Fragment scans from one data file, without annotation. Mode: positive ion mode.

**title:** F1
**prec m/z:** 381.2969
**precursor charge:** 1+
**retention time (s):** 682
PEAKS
381.3002  71%
381.2971  100%
371.1639  15%
363.3206  18%
349.3105  12%
347.3020  7%
337.3236  14%
299.1976  14%
299.1867  22%
277.2876  11%
213.1874  11%
195.1261  52%
128.9862  12%
121.0658  21%
$$$$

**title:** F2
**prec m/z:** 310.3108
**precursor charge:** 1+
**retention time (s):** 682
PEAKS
310.3147  44%
310.3119  100%
310.3091  19%
271.2813  7%
266.2889  7%
191.1817  7%
184.1722  6%
156.1429  6%
156.1389  7%
114.0957  7%
112.1227  7%
100.0771  6%
95.0884  6%
95.0868  5%
$$$$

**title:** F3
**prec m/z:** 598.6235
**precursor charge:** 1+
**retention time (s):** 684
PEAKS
598.6430  18%
598.6391  26%
598.6353  13%
598.6314  73%
598.6275  100%
598.6237  22%
$$$$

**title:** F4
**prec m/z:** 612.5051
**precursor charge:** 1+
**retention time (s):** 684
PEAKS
612.5101  41%
612.5062  100%
612.5023  70%
596.4913  9%
595.4844  34%
595.4805  11%
595.4767  28%
595.4728  10%
372.2363  9%
357.3363  8%
310.1978  8%
133.0906  9%
133.0888  24%
133.0870  9%
$$$$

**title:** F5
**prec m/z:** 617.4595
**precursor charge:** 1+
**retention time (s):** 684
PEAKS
617.4675  35%
617.4636  100%
617.4597  72%
617.4518  17%
596.0553  3%
582.3958  7%
455.3321  9%
383.2498  5%
343.1416  1%
253.1037  2%
111.0843  8%
$$$$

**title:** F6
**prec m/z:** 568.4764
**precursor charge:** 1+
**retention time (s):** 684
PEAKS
568.4802  94%
553.4644  15%
552.4684  8%
552.4573  8%
552.4499  14%
551.4549  100%
357.3333  9%
327.2047  22%
313.3116  7%
265.1684  6%
221.1444  7%
134.0934  9%
133.0943  7%
133.0870  16%
$$$$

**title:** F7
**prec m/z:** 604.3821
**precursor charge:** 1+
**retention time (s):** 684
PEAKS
604.3907  98%
604.3868  79%
604.3829  36%
475.2411  39%
263.1650  23%
207.1032  22%
178.1319  27%
177.1315  31%
177.1294  100%
177.1273  35%
166.0907  25%
163.0782  26%
133.0870  23%
121.0658  23%
$$$$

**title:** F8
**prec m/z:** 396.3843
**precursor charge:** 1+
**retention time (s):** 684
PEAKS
396.3878  44%
396.3846  100%
380.3565  2%
158.1595  3%
158.1575  5%
158.1556  18%
144.1400  3%
139.1487  3%
123.1192  10%
102.0949  1%
96.0818  3%
$$$$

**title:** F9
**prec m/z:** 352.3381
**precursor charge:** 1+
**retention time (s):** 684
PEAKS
352.3384  30%
329.3291  20%
329.3234  100%
312.3194  31%
311.3176  21%
311.3148  22%
282.2594  36%
241.2365  10%
217.2071  33%
186.1742  34%
161.1346  23%
133.1070  30%
99.0632  29%
$$$$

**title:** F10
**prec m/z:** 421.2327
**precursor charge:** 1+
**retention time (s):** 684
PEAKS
421.2366  76%
421.2334  100%
421.2301  90%
421.2269  40%
404.2065  49%
322.1505  31%
321.1529  42%
245.1424  33%
225.2001  33%
162.9712  35%
109.0665  34%
$$$$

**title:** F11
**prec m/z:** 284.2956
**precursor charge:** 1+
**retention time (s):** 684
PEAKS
284.2994  56%
284.2967  100%
284.2940  44%
284.2914  17%
121.1023  13%
$$$$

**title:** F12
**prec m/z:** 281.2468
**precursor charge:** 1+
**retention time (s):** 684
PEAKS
266.2013  46%
249.1995  89%
247.2450  84%
242.2414  54%
241.2193  63%
238.2538  30%
210.1297  34%
194.1583  51%
153.1284  85%
117.0569  72%
108.0900  84%
107.0853  70%
106.0656  100%
95.0884  62%
$$$$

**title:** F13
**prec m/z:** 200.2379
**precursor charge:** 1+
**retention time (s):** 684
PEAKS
200.2407  100%
200.2385  32%
116.1507  1%
116.1473  1%
116.1456  4%
116.1439  3%
116.1422  1%
115.1311  1%
$$$$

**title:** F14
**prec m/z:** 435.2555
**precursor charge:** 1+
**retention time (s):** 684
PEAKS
435.2555  100%
420.2415  16%
318.1919  12%
210.1045  16%
149.1324  6%
120.1079  9%
120.0888  13%
119.0882  13%
$$$$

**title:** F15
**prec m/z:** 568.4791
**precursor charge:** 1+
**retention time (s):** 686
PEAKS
568.4839  58%
568.4802  19%
568.4764  100%
553.4495  14%
552.4610  31%
552.4536  37%
552.4499  20%
551.4586  13%
551.4549  92%
551.4512  27%
551.4438  25%
328.2116  13%
133.0870  16%
99.1198  12%
$$$$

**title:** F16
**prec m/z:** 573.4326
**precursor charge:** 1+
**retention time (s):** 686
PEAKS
573.4380  57%
573.4343  100%
573.4305  34%
571.4229  3%
558.9989  4%
554.4797  3%
539.3392  8%
536.0267  3%
$$$$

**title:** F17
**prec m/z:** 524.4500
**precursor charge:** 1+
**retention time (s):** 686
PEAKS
524.4553  52%
524.4517  43%
524.4481  19%
508.4390  13%
508.4355  19%
508.4319  27%
508.4283  25%
507.4347  19%
507.4311  24%
507.4276  100%
507.4240  77%
461.1641  10%
133.0888  22%
111.1192  12%
$$$$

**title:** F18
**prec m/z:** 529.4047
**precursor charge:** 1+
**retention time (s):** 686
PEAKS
529.4105  100%
529.4068  38%
525.6068  2%
493.3904  2%
406.1691  2%
371.1700  2%
355.2930  2%
299.2222  2%
145.0521  2%
135.1219  2%
131.1670  2%
130.1626  5%
130.1608  4%
130.1590  5%
$$$$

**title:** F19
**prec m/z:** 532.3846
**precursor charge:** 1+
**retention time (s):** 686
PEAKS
532.3925  79%
532.3889  53%
532.3853  100%
532.3816  85%
532.3779  42%
516.3730  39%
515.3645  45%
515.3609  40%
452.3897  34%
435.3709  49%
435.3676  48%
403.2381  75%
403.2317  51%
233.1928  37%
$$$$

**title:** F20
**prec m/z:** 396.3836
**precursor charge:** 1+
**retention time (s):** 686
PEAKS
396.3878  100%
396.3846  80%
159.1628  2%
158.1595  7%
158.1575  7%
158.1556  9%
158.1536  8%
121.1040  2%
116.1082  6%
114.1295  3%
111.1159  2%
107.0853  2%
99.1167  3%
95.0884  3%
$$$$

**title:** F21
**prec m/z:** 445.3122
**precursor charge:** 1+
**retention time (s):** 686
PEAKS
445.3123  100%
403.0223  15%
363.2453  22%
$$$$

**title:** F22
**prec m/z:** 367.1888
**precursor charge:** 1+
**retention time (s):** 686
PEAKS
367.1924  100%
367.1894  48%
367.1864  20%
349.3075  18%
324.2557  19%
303.1494  21%
261.2612  21%
229.0798  21%
227.2013  20%
159.1049  17%
142.9434  20%
142.9396  28%
105.0800  22%
103.0440  22%
$$$$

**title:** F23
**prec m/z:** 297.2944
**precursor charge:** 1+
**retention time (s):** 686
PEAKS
297.2982  21%
297.2954  74%
297.2927  28%
297.2900  32%
257.2715  26%
256.2662  42%
256.2636  86%
256.2611  24%
227.2037  29%
186.2216  100%
167.1433  28%
128.1100  35%
95.0837  22%
$$$$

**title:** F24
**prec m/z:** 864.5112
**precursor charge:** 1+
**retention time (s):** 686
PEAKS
864.5020  17%
765.5399  18%
733.5608  22%
194.1319  19%
150.0563  19%
133.0906  24%
133.0870  17%
133.0851  20%
117.0705  18%
113.0617  18%
106.0721  29%
105.0735  26%
105.0719  39%
105.0703  100%
$$$$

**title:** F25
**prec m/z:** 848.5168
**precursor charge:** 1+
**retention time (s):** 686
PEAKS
848.5233  46%
848.5187  79%
848.5141  49%
831.4630  27%
763.4164  26%
679.4492  29%
679.4450  26%
353.2199  29%
175.1349  40%
158.1277  28%
133.0888  51%
133.0870  68%
105.0719  100%
105.0703  29%
$$$$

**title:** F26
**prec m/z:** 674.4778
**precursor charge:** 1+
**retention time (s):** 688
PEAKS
674.4782  56%
639.4573  64%
639.4493  76%
639.4454  82%
483.3747  77%
401.2192  70%
227.1370  56%
227.1346  63%
213.1159  100%
213.1136  75%
139.0778  72%
125.0980  85%
97.1022  59%
97.1006  57%
$$$$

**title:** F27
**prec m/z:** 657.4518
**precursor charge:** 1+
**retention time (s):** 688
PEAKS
640.4528  42%
639.4493  47%
639.4413  38%
483.3643  34%
469.3548  31%
401.2224  100%
383.2158  34%
383.2127  54%
383.2096  61%
383.2065  42%
227.1299  42%
213.1159  31%
125.0962  47%
111.0809  32%
$$$$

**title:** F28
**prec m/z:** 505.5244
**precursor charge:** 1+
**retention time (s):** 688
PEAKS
272.3234  6%
271.3282  5%
271.3203  7%
270.3191  100%
210.1709  6%
200.2407  11%
$$$$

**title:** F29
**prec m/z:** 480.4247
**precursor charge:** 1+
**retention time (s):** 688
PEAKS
480.4295  12%
465.4089  11%
464.4106  16%
464.4072  19%
464.4038  11%
463.4065  30%
463.4031  68%
463.3997  100%
463.3963  32%
463.3929  24%
423.1101  12%
239.1498  20%
145.1016  11%
141.1673  13%
$$$$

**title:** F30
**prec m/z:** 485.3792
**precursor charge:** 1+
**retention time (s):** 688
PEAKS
485.3850  100%
485.3815  55%
485.3780  15%
473.2830  4%
464.4038  5%
450.4055  4%
447.2618  4%
311.2563  4%
239.1450  4%
207.1032  4%
177.1336  4%
172.1696  5%
130.1590  5%
111.1192  5%
$$$$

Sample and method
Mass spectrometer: timsTOF fleX
Study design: Raw timsTOF fleX data were converted to open formats (mzML, imzML) with the TIMSCONVERT workflow to preserve ion mobility data. Samples include extracts from Penicillium atramentosum and Vibrio cholerae, alongside a methanol solvent control.
Sample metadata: run type: blank; method: timsTOF fleX
Data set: TIMSCONVERT Raw Data LC-TIMS-MS/MS MALDI-TIMS-qTOF-DD MAALDI-TIMS-qTOF-IMS
MassIVE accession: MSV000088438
